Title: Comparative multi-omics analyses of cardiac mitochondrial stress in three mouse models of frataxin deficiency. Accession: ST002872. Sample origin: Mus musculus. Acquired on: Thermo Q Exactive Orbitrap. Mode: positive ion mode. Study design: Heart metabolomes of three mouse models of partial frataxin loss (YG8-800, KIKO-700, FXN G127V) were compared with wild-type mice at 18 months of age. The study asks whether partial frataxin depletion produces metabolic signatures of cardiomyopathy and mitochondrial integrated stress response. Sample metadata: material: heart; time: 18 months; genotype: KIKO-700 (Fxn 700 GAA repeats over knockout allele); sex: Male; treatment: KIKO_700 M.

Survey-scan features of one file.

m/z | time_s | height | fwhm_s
174.076 | 143 | 3.3e4 | 57
368.280 | 144 | 1.8e5 | 18
367.197 | 144 | 1.0e5 | 10
348.326 | 144 | 8.7e4 | 30
253.165 | 144 | 6.2e4 | 10
372.311 | 144 | 5.8e4 | 14
262.111 | 144 | 5.1e4 | 8
172.133 | 144 | 4.6e4 | 22
274.274 | 144 | 4.1e4 | 17
204.160 | 144 | 3.3e4 | 8
275.147 | 144 | 3.1e4 | 5
322.057 | 145 | 3.4e5 | 10
370.296 | 145 | 2.4e5 | 18
262.238 | 145 | 1.4e5 | 13
208.133 | 145 | 5.0e4 | 20
384.223 | 147 | 1.9e5 | 12
178.123 | 147 | 1.7e5 | 17
187.144 | 147 | 1.2e5 | 9
412.254 | 147 | 8.6e4 | 9
389.178 | 147 | 7.3e4 | 10
344.039 | 147 | 4.4e4 | 8
114.063 | 147 | 4.4e4 | 29
321.131 | 148 | 1.2e5 | 8
199.144 | 148 | 8.1e4 | 10
462.291 | 148 | 6.1e4 | 13
244.227 | 148 | 5.7e4 | 14
254.196 | 148 | 4.1e4 | 8
232.155 | 148 | 4.0e4 | 23
179.128 | 148 | 4.0e4 | 7
136.076 | 148 | 3.8e4 | 188
126.091 | 148 | 3.4e4 | 38
101.107 | 148 | 3.1e4 | 115
188.107 | 148 | 2.7e4 | 16
152.057 | 148 | 2.7e4 | 161
100.112 | 149 | 1.5e5 | 30
209.139 | 149 | 1.4e5 | 8
199.108 | 149 | 4.0e4 | 25
114.070 | 149 | 4.0e4 | 14
200.128 | 151 | 5.2e4 | 16
369.283 | 151 | 4.0e4 | 14
